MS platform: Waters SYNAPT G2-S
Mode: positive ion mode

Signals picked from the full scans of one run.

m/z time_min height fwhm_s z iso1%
549.4128 9.58 7.8e3 29 2 57
540.3431 9.58 6.2e3 14 2 43
537.8667 9.58 6.1e3 19 2 87
1036.7676 9.58 3.9e3 19 - -
750.5596 9.62 1.1e5 6 1 46
529.8778 9.62 8.5e3 19 1 29
518.8869 9.62 4.7e3 19 2 77
1041.7220 9.62 3.8e3 17 - -
279.2308 9.65 5.1e4 10 1 19
319.2240 9.65 2.8e4 16 1 18
297.2412 9.65 1.7e4 10 - -
440.4442 9.65 1.6e4 8 - -
251.2362 9.65 7.1e3 8 - -
353.1614 9.65 6.6e3 10 - -
1057.6978 9.65 5.1e3 21 1 46
518.3312 9.65 4.2e3 15 2 58
527.9019 9.65 3.8e3 23 2 72
394.1873 9.65 3.7e3 12 - -
810.5545 9.69 2.6e4 8 - -
831.4831 9.69 1.8e4 6 1 54
815.5079 9.69 1.8e4 10 - -
854.5803 9.69 1.4e4 6 - -
875.5091 9.69 1.1e4 6 - -
307.2618 9.69 1.1e4 8 - -
607.3840 9.69 4.8e3 28 - -
515.8542 9.69 4.7e3 12 2 77
997.6954 9.69 4.4e3 21 - -
532.3549 9.69 4.3e3 19 2 48
496.8736 9.69 4.2e3 17 - -
548.3343 9.69 2.9e3 21 - -
427.3877 9.72 2.8e5 6 1 26
324.3249 9.72 2.3e5 6 1 21
722.5014 9.72 6.3e4 8 1 43
508.3736 9.72 5.9e4 8 1 32
743.4310 9.72 4.3e4 8 1 38
766.5280 9.72 4.2e4 8 1 41
727.4562 9.72 4.1e4 8 1 40
771.4829 9.72 2.7e4 8 1 43
787.4568 9.72 2.6e4 8 1 44
705.4761 9.72 1.7e4 6 - -
227.1998 9.72 1.5e4 21 - -
749.5025 9.72 1.1e4 10 - -
439.3167 9.72 8.6e3 15 1 36
271.2621 9.72 7.7e3 25 - -
510.3458 9.72 6.5e3 21 - -
507.8653 9.72 5.3e3 21 - -
992.7408 9.72 5.3e3 17 1 56
505.3859 9.72 4.5e3 19 2 52
353.3188 9.72 4.0e3 11 - -
563.3554 9.72 3.5e3 23 - -
368.4237 9.75 1.2e6 7 1 25
634.4500 9.75 1.3e5 9 1 34
678.4759 9.75 8.4e4 9 1 40
639.4050 9.75 7.7e4 9 1 35
655.3791 9.75 7.2e4 9 1 38
683.4310 9.75 5.3e4 9 1 34
699.4053 9.75 4.9e4 9 1 41
617.4238 9.75 4.4e4 9 1 37
661.4497 9.75 2.8e4 9 1 44
399.3242 9.75 2.3e4 15 - -
283.2240 9.75 7.6e3 9 - -
1013.6728 9.75 5.5e3 17 - -
381.3133 9.75 4.7e3 15 - -
702.4072 9.75 3.4e3 12 - -
507.3274 9.79 2.0e5 7 1 29
546.3979 9.79 1.9e5 9 1 29
551.3532 9.79 1.6e5 9 1 30
590.4242 9.79 1.4e5 9 1 33
502.3720 9.79 1.1e5 7 1 28
567.3273 9.79 1.1e5 9 1 30
529.3715 9.79 1.0e5 9 1 31
485.3454 9.79 9.9e4 7 1 31
595.3792 9.79 9.4e4 9 1 31
611.3532 9.79 8.9e4 9 1 31
523.3011 9.79 8.1e4 9 1 30
573.3978 9.79 5.8e4 9 1 34
341.3038 9.79 3.4e4 15 1 24
291.2307 9.79 1.1e4 13 - -
463.3014 9.83 2.0e5 9 1 25
419.2751 9.83 1.4e5 9 1 23
441.3193 9.83 1.0e5 9 1 25
479.2751 9.83 6.9e4 9 1 25
458.3458 9.83 6.3e4 9 1 27
435.2491 9.83 4.2e4 9 - -
397.2934 9.83 3.9e4 9 1 26
375.2494 9.83 3.8e4 9 - -
271.1532 9.83 2.1e4 9 - -
315.1793 9.83 2.1e4 9 - -
391.2235 9.83 1.3e4 9 - -
